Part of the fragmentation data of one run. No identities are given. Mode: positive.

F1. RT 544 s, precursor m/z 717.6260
105.0387; 5 / 174.9524; 6 / 184.0719; 7 / 200.9351; 7 / 200.9549; 16 / 226.9517; 14 / 242.9301; 6 / 310.8340; 7 / 310.8960; 9 / 310.9225; 13 / 323.1863; 5 / 327.2138; 6 / 349.1266; 5 / 349.2087; 11 / 349.2838; 79 / 350.2251; 5 / 350.2826; 23 / 351.3036; 13 / 378.8172; 6 / 378.9127; 8 / 404.3214; 5 / 417.2357; 5 / 435.1862; 8 / 435.2411; 44 / 436.1869; 5 / 436.2495; 27 / 437.1968; 6 / 453.2549; 5 / 583.4277; 7 / 714.5989; 20 / 715.4672; 7 / 715.5201; 23 / 715.5948; 27 / 715.7181; 5 / 717.6262; 1000

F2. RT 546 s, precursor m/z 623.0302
102.0811; 77 / 158.9635; 193 / 187.9974; 95 / 200.9515; 84 / 204.9730; 92 / 216.8742; 69 / 216.9182; 254 / 218.9213; 117 / 226.9528; 311 / 294.9125; 68 / 311.2986; 123 / 330.9438; 70 / 331.9486; 145 / 333.9271; 82 / 340.3592; 74 / 341.1971; 291 / 347.1981; 93 / 349.9683; 134 / 351.9737; 81 / 354.9470; 75 / 393.9655; 280 / 395.9667; 134 / 413.9379; 98 / 413.9695; 233 / 414.9608; 67 / 415.9802; 231 / 416.9715; 76 / 455.9908; 242 / 475.9387; 125 / 475.9960; 187 / 477.9865; 379 / 540.0116; 1000 / 541.0068; 137 / 558.0122; 438 / 621.4170; 104 / 623.0396; 851

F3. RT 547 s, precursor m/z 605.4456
109.1036; 57 / 135.0013; 59 / 137.0604; 69 / 158.9643; 137 / 165.1292; 47 / 200.9516; 1000 / 205.1299; 67 / 222.1191; 64 / 229.0918; 45 / 268.9534; 47 / 284.7452; 55 / 303.2227; 61 / 319.2113; 44 / 320.1606; 63 / 320.2357; 53 / 323.1891; 125 / 325.1761; 53 / 325.2122; 165 / 336.9032; 74 / 419.2222; 57 / 487.5120; 49 / 534.4701; 46 / 602.5175; 46 / 602.5718; 45 / 603.3772; 51 / 603.4365; 98 / 603.4902; 234

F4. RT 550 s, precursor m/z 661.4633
135.0047; 65 / 158.9648; 130 / 161.0689; 83 / 165.1271; 62 / 179.0736; 84 / 216.9210; 79 / 218.9142; 83 / 225.0750; 623 / 226.0790; 164 / 226.9526; 233 / 252.8603; 106 / 257.1834; 119 / 290.1187; 102 / 292.2269; 76 / 293.1860; 64 / 293.2236; 58 / 295.2179; 56 / 319.2135; 56 / 320.8633; 65 / 377.1916; 114 / 437.1834; 86 / 489.2612; 64 / 489.3172; 223 / 546.3807; 55 / 549.3398; 252 / 550.3495; 187 / 601.4008; 86 / 601.4560; 160 / 602.4465; 101 / 658.4992; 134 / 658.5359; 138 / 658.6257; 140 / 659.4609; 248 / 659.5320; 361 / 659.6238; 131 / 661.4658; 1000

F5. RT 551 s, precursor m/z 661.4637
109.0971; 65 / 158.9663; 54 / 161.0579; 81 / 165.1260; 106 / 178.1344; 123 / 179.0548; 61 / 179.0760; 60 / 189.0536; 48 / 200.9525; 49 / 207.0673; 192 / 225.0768; 727 / 226.0911; 65 / 243.0813; 140 / 257.1899; 172 / 295.2351; 73 / 327.2235; 48 / 379.2196; 83 / 489.2711; 82 / 489.3158; 133 / 490.3238; 79 / 546.3504; 50 / 546.3829; 94 / 549.3419; 285 / 550.3564; 67 / 588.5279; 60 / 601.3583; 80 / 601.4472; 116 / 602.4498; 58 / 627.4416; 59 / 658.3978; 55 / 658.5067; 345 / 658.5676; 155 / 658.6188; 188 / 659.5222; 776 / 659.6300; 128 / 661.4669; 1000

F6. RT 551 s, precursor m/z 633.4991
158.0914; 43 / 158.9601; 227 / 165.1278; 59 / 180.1140; 42 / 191.1151; 42 / 194.1214; 41 / 226.9492; 515 / 227.9431; 62 / 261.1143; 44 / 279.1546; 58 / 282.2795; 46 / 293.1566; 40 / 301.1879; 43 / 303.2279; 44 / 313.2814; 45 / 321.1606; 48 / 321.1970; 111 / 321.2465; 103 / 322.2231; 45 / 325.2146; 43 / 350.1625; 38 / 351.2322; 198 / 352.2239; 51 / 353.2087; 104 / 354.2142; 43 / 362.9237; 48 / 366.3483; 59 / 377.2632; 87 / 379.1872; 47 / 379.2723; 39 / 380.2587; 37 / 585.4200; 50 / 630.5068; 60 / 631.3799; 61 / 631.4889; 361 / 633.4976; 1000

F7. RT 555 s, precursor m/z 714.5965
135.1191; 71 / 158.9627; 71 / 162.9149; 61 / 172.1329; 72 / 174.9462; 79 / 179.1427; 64 / 193.1707; 70 / 200.9577; 99 / 206.8983; 82 / 226.9558; 166 / 234.1924; 58 / 294.9465; 64 / 310.9265; 78 / 327.2188; 64 / 339.2837; 55 / 349.2737; 218 / 373.1953; 58 / 373.2262; 65 / 386.2777; 69 / 429.2437; 76 / 434.2895; 58 / 497.2811; 106 / 498.2604; 59 / 587.4384; 57 / 659.5129; 58 / 683.5226; 76 / 695.5330; 64 / 696.5366; 71 / 696.5820; 80 / 711.4941; 188 / 711.5635; 155 / 711.6153; 87 / 712.3983; 57 / 712.4974; 203 / 712.5943; 162 / 714.5961; 1000

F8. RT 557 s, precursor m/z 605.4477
105.0669; 84 / 131.0890; 57 / 133.1017; 69 / 134.9995; 73 / 156.1710; 56 / 158.9655; 136 / 161.0956; 57 / 193.1317; 58 / 200.9097; 84 / 200.9533; 1000 / 203.1066; 54 / 205.1215; 65 / 226.9555; 163 / 267.2023; 73 / 319.2027; 56 / 322.1770; 65 / 323.1582; 77 / 323.2011; 531 / 324.2105; 63 / 325.1981; 78 / 340.1606; 60 / 346.1931; 88 / 348.0022; 54 / 603.4490; 82 / 603.5417; 59 / 605.4537; 103

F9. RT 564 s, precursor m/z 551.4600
129.0538; 137 / 296.3189; 35 / 297.1870; 23 / 298.3355; 26 / 299.3466; 51 / 549.4408; 26 / 549.4733; 23 / 551.4581; 1000

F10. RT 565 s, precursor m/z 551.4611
135.0081; 47 / 158.9712; 53 / 218.9219; 47 / 263.1587; 46 / 296.2893; 41 / 296.3192; 48 / 298.3572; 46 / 314.3001; 46 / 454.4137; 43 / 483.2554; 49 / 551.4634; 1000

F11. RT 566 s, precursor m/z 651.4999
176.0686; 51 / 200.9366; 52 / 200.9535; 70 / 226.9518; 126 / 232.1203; 45 / 244.9788; 89 / 264.2637; 345 / 265.2429; 48 / 265.2698; 85 / 269.2557; 64 / 299.1998; 83 / 325.2134; 77 / 327.2260; 285 / 369.2526; 63 / 371.1929; 341 / 372.1889; 53 / 579.4663; 47 / 586.4894; 81 / 586.5262; 72 / 587.3714; 159 / 587.4581; 561 / 588.4453; 66 / 635.3836; 49 / 648.5560; 86 / 649.4075; 74 / 649.4927; 163 / 651.4920; 1000

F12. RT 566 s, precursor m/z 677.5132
132.9825; 48 / 150.0900; 51 / 152.1410; 45 / 158.9630; 99 / 171.1086; 46 / 200.9529; 1000 / 201.9558; 121 / 220.9320; 52 / 225.9979; 57 / 226.9489; 109 / 236.9966; 46 / 247.1557; 47 / 268.9360; 48 / 270.9827; 52 / 286.2034; 76 / 307.2398; 78 / 309.2455; 47 / 336.9223; 100 / 349.2803; 202 / 400.2715; 52 / 607.4706; 97 / 608.4821; 46 / 611.4520; 136 / 612.4586; 56 / 674.4585; 58 / 674.5020; 88 / 674.5526; 65 / 674.6036; 95 / 675.5042; 248 / 675.5742; 105 / 677.5056; 771

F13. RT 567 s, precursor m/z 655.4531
158.9741; 54 / 186.1264; 51 / 200.9499; 71 / 206.9247; 78 / 216.9285; 97 / 226.9435; 78 / 252.8721; 52 / 273.2421; 54 / 276.2289; 50 / 299.1961; 69 / 304.2240; 51 / 312.2126; 59 / 312.2647; 50 / 327.2256; 188 / 328.2108; 53 / 350.2387; 51 / 371.1556; 80 / 371.1970; 153 / 374.2996; 80 / 380.9647; 56 / 585.4674; 49 / 587.3166; 52 / 587.4654; 1000 / 588.4626; 316 / 589.4695; 175 / 598.4784; 51 / 598.5300; 99 / 599.4784; 97 / 627.4503; 50 / 652.5092; 118 / 652.7030; 50 / 653.5104; 436

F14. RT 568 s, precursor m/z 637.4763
109.0612; 69 / 109.1040; 73 / 110.1019; 59 / 158.9643; 302 / 200.9430; 67 / 214.1913; 59 / 226.8991; 65 / 226.9500; 696 / 301.2041; 60 / 349.2938; 52 / 354.2091; 72 / 355.1924; 79 / 355.2290; 124 / 567.4111; 49 / 569.3844; 49 / 605.4425; 207 / 634.5386; 84 / 635.4636; 123 / 637.4796; 1000

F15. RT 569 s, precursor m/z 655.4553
117.0585; 43 / 200.9548; 66 / 216.9218; 40 / 226.9482; 62 / 248.8935; 42 / 277.2170; 41 / 283.1836; 41 / 283.2188; 39 / 297.1754; 48 / 301.2128; 44 / 311.2406; 58 / 312.9544; 44 / 327.2261; 115 / 353.2453; 41 / 371.1864; 182 / 373.2185; 73 / 481.3874; 46 / 585.4802; 40 / 586.5104; 45 / 587.3755; 115 / 587.4671; 1000 / 588.2155; 41 / 588.4708; 362 / 589.4698; 118 / 590.4703; 50 / 598.5189; 56 / 599.5081; 91 / 622.5142; 42 / 652.5001; 68 / 652.6342; 75 / 652.6990; 75 / 653.4452; 91 / 653.4975; 302 / 653.6724; 80 / 655.4644; 73

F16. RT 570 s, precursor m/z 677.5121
95.0458; 10 / 135.0007; 17 / 158.9612; 15 / 200.9518; 203 / 202.9598; 14 / 270.9648; 19 / 273.0828; 10 / 309.2564; 14 / 325.2175; 10 / 326.2178; 12 / 328.2042; 10 / 336.2874; 10 / 336.9099; 24 / 340.0934; 10 / 349.2728; 14 / 392.2443; 10 / 512.4783; 10 / 608.5704; 12 / 611.4684; 22 / 613.4724; 76 / 674.4679; 15 / 674.5086; 20 / 674.6027; 21 / 675.4340; 18 / 675.4924; 52 / 675.5978; 24 / 677.5132; 1000

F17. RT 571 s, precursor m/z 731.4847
139.0356; 41 / 158.9611; 168 / 166.1038; 38 / 176.0719; 38 / 200.9465; 63 / 226.9560; 117 / 259.9418; 53 / 283.1330; 38 / 325.2209; 57 / 365.3136; 141 / 371.2311; 41 / 472.3843; 37 / 596.4656; 39 / 598.4795; 140 / 598.5121; 189 / 599.4531; 48 / 599.5193; 74 / 638.4992; 38 / 661.4793; 39 / 662.4844; 44 / 662.5566; 41 / 663.2164; 43 / 663.3315; 48 / 663.4948; 1000 / 664.3112; 40 / 664.3699; 73 / 664.4951; 612 / 665.4834; 138 / 665.5291; 120 / 675.5309; 36 / 728.4981; 68 / 728.6227; 103 / 729.3391; 48 / 729.5049; 54 / 729.5585; 130

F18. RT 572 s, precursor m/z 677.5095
158.9694; 22 / 200.9535; 397 / 205.1264; 14 / 213.1555; 13 / 214.0729; 13 / 226.9474; 37 / 268.9311; 17 / 270.9849; 16 / 323.2016; 13 / 329.2229; 13 / 336.9217; 50 / 349.2776; 25 / 472.9096; 27 / 550.4440; 15 / 607.4709; 16 / 613.4475; 56 / 613.4791; 87 / 614.4852; 16 / 648.5535; 18 / 674.5670; 24 / 674.6340; 33 / 675.4233; 21 / 675.4914; 63 / 675.5617; 21 / 675.6324; 18 / 677.5084; 1000

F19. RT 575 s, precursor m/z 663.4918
109.0996; 34 / 120.0819; 39 / 158.9745; 65 / 170.0765; 32 / 171.1181; 31 / 173.1417; 35 / 200.9520; 55 / 214.1149; 31 / 226.9000; 32 / 226.9259; 44 / 323.9467; 32 / 324.1876; 32 / 327.2191; 35 / 335.2370; 62 / 335.2643; 101 / 336.2589; 48 / 352.3050; 35 / 408.2478; 34 / 440.1607; 34 / 595.4003; 31 / 598.5084; 137 / 599.5237; 51 / 630.4310; 31 / 660.4977; 54 / 660.5693; 40 / 660.6471; 53 / 661.4988; 105 / 661.5696; 38 / 663.4954; 1000

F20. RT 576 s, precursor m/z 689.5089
150.0947; 23 / 162.1398; 29 / 166.0854; 25 / 175.1433; 23 / 177.1665; 26 / 180.1719; 22 / 188.1508; 29 / 205.1818; 24 / 216.9195; 52 / 226.9518; 83 / 259.2398; 28 / 265.1781; 23 / 313.2488; 22 / 318.2476; 24 / 321.2523; 78 / 352.2347; 25 / 369.3438; 33 / 621.4740; 44 / 622.4919; 25 / 642.4832; 22 / 655.5018; 33 / 658.4942; 24 / 673.5111; 28 / 685.4327; 41 / 686.3784; 29 / 686.4327; 136 / 686.6118; 71 / 687.4241; 57 / 687.4887; 121 / 687.6135; 71 / 689.5106; 1000

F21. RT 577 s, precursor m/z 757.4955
689.5099; 1000 / 690.4017; 48 / 690.5160; 484 / 691.4609; 33 / 691.5128; 106

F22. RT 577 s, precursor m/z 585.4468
137.1020; 32 / 158.9643; 97 / 226.9219; 31 / 243.9440; 39 / 275.2132; 38 / 301.2071; 33 / 529.3782; 129 / 583.4820; 73 / 585.4447; 1000

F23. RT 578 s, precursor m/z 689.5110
105.0714; 59 / 123.1146; 39 / 137.0549; 24 / 158.9639; 44 / 208.1154; 24 / 216.9181; 89 / 226.9569; 123 / 241.0314; 26 / 321.2576; 51 / 323.2594; 28 / 331.2426; 36 / 339.2451; 32 / 343.2230; 24 / 351.2220; 29 / 361.2564; 25 / 369.3426; 51 / 436.3795; 26 / 618.4940; 24 / 621.5029; 27 / 655.3716; 27 / 655.4976; 34 / 656.4886; 26 / 685.4366; 49 / 686.3438; 30 / 686.4501; 102 / 686.5224; 36 / 686.5984; 60 / 687.4230; 100 / 687.5146; 128 / 687.5629; 74 / 687.6259; 31 / 687.6871; 24 / 689.5082; 1000

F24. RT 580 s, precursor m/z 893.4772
158.9630; 848 / 200.9527; 49 / 216.9327; 66 / 226.9500; 1000 / 279.2232; 36 / 351.2237; 42 / 352.8997; 59 / 385.2286; 39 / 654.4257; 38 / 689.4261; 77 / 689.4962; 167 / 690.4943; 107 / 848.5616; 35 / 890.6989; 44 / 891.5540; 37

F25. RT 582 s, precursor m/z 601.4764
135.0004; 130 / 135.0769; 88 / 158.9366; 180 / 158.9649; 490 / 193.1199; 1000 / 200.9244; 224 / 200.9479; 481 / 226.9492; 164 / 237.0920; 124 / 319.2297; 139 / 348.2223; 80 / 360.3399; 80 / 458.3652; 79 / 598.5182; 338 / 598.6450; 84 / 599.4644; 221 / 601.4755; 400

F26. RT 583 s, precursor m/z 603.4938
135.0013; 17 / 185.1580; 17 / 193.1191; 554 / 194.1246; 78 / 200.9543; 18 / 226.9474; 26 / 237.1106; 171 / 238.1190; 26 / 319.2205; 56 / 325.2072; 20 / 601.4830; 67 / 603.4958; 1000

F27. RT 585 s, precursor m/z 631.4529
158.9671; 51 / 226.9499; 124 / 301.2149; 35 / 563.3488; 40 / 563.4630; 1000 / 564.4587; 287 / 565.4678; 92 / 610.5271; 41 / 628.5203; 90 / 629.5134; 144

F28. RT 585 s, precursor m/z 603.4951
137.0561; 34 / 193.0768; 24 / 193.1181; 335 / 237.1129; 62 / 248.1966; 23 / 319.2239; 26 / 567.3743; 21 / 600.5155; 28 / 601.4592; 37 / 601.4894; 53 / 603.4964; 1000

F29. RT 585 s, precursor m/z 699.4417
105.0339; 35 / 134.9916; 35 / 156.9922; 33 / 158.9615; 90 / 211.0692; 35 / 226.9528; 274 / 344.2094; 33 / 360.9223; 38 / 434.3670; 55 / 563.2823; 38 / 563.4627; 1000 / 564.2874; 37 / 564.4694; 399 / 565.3589; 33 / 565.4744; 93 / 591.3840; 35 / 629.5035; 44 / 696.5960; 65 / 696.6516; 52 / 697.5385; 58

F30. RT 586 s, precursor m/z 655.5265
371.2159; 33 / 589.3401; 36 / 589.4791; 1000 / 590.4830; 376 / 591.4442; 45 / 591.4893; 72 / 653.4651; 38 / 655.5278; 764

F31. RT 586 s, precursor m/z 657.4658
589.4778; 1000 / 590.4795; 475 / 591.4797; 83 / 654.5454; 37 / 655.5261; 340

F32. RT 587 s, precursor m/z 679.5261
135.0065; 30 / 200.9427; 51 / 250.1084; 38 / 270.9544; 29 / 309.2319; 27 / 310.1599; 33 / 316.1680; 31 / 544.4655; 28 / 612.5149; 29 / 613.4812; 46 / 615.5218; 32 / 676.5980; 37 / 677.4405; 39 / 677.5261; 41 / 679.5286; 1000

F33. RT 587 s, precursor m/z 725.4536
589.3056; 31 / 589.3569; 60 / 589.4772; 1000 / 590.4800; 350 / 591.4852; 96 / 685.4305; 410 / 686.4390; 226 / 687.4293; 51 / 723.5554; 162

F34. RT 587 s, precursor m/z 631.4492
137.0554; 48 / 155.0979; 44 / 158.9629; 109 / 181.1857; 53 / 204.1102; 44 / 226.9544; 131 / 234.9947; 50 / 377.3413; 54 / 563.3225; 53 / 563.3620; 48 / 563.4534; 448 / 564.4730; 224 / 610.5114; 44 / 611.5095; 43 / 628.4612; 105 / 628.5409; 93 / 629.3923; 77 / 629.5055; 1000

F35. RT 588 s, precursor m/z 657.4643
589.3800; 81 / 589.4761; 1000 / 590.3377; 30 / 590.4799; 340 / 591.4810; 65 / 655.5226; 137

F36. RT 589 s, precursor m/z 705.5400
135.0004; 14 / 158.9608; 13 / 172.0938; 15 / 226.9180; 12 / 226.9562; 29 / 238.1908; 11 / 238.2141; 48 / 263.1681; 13 / 265.2627; 12 / 290.2335; 21 / 292.2328; 12 / 335.2698; 21 / 439.2026; 27 / 495.1859; 16 / 495.2638; 86 / 496.2639; 14 / 551.3204; 60 / 552.3282; 21 / 589.5398; 13 / 607.3885; 44 / 608.4069; 14 / 639.4897; 23 / 663.4456; 42 / 664.4492; 15 / 702.5131; 14 / 702.5635; 13 / 703.4612; 10 / 703.5180; 37 / 703.5582; 47 / 703.6136; 51 / 705.5375; 1000

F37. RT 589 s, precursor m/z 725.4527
589.4764; 112 / 590.4788; 30 / 685.4332; 1000 / 686.4355; 466 / 687.4446; 83

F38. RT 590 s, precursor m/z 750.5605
158.9621; 53 / 495.2628; 172 / 496.2681; 60 / 551.3286; 206 / 552.2860; 32 / 552.3320; 148 / 607.3876; 180 / 608.3884; 58 / 615.3578; 60 / 615.4935; 1000 / 616.4258; 93 / 616.4963; 396 / 617.5059; 49 / 663.4047; 36 / 663.4658; 94 / 664.4773; 48 / 685.4390; 93 / 747.6425; 73 / 747.6715; 86 / 748.6411; 42 / 748.6643; 50 / 748.6987; 49

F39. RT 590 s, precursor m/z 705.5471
158.9668; 29 / 163.0025; 38 / 232.9938; 33 / 238.2206; 88 / 290.1630; 27 / 306.1886; 34 / 331.0193; 27 / 335.2673; 47 / 337.2826; 59 / 362.9349; 40 / 439.2080; 70 / 495.2625; 140 / 496.2791; 74 / 551.2568; 54 / 551.3376; 174 / 552.3318; 44 / 566.4196; 30 / 607.3576; 66 / 607.3895; 111 / 639.4983; 68 / 640.4561; 34 / 641.5057; 27 / 663.4537; 50 / 664.4562; 48 / 687.5357; 27 / 702.5575; 58 / 702.6533; 29 / 703.4492; 38 / 703.5545; 85 / 703.6204; 152 / 705.5381; 1000

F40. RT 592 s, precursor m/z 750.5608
158.9647; 62 / 160.0330; 34 / 441.1836; 34 / 495.2646; 128 / 496.2756; 57 / 551.2846; 77 / 551.3229; 116 / 552.3484; 51 / 607.3880; 149 / 608.3480; 32 / 608.3992; 115 / 615.3121; 41 / 615.3768; 74 / 615.4958; 1000 / 616.5043; 285 / 617.4471; 37 / 617.5043; 54 / 663.4422; 90 / 664.4423; 55 / 685.4570; 47 / 686.4390; 34 / 747.5110; 33 / 747.6096; 40 / 747.6772; 149 / 748.6580; 92

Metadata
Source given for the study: animalia
Mass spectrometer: maXis
Preparation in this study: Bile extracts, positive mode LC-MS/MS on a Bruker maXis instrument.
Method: positive mode LC-MS/MS, maXis
Material: bile
Dataset: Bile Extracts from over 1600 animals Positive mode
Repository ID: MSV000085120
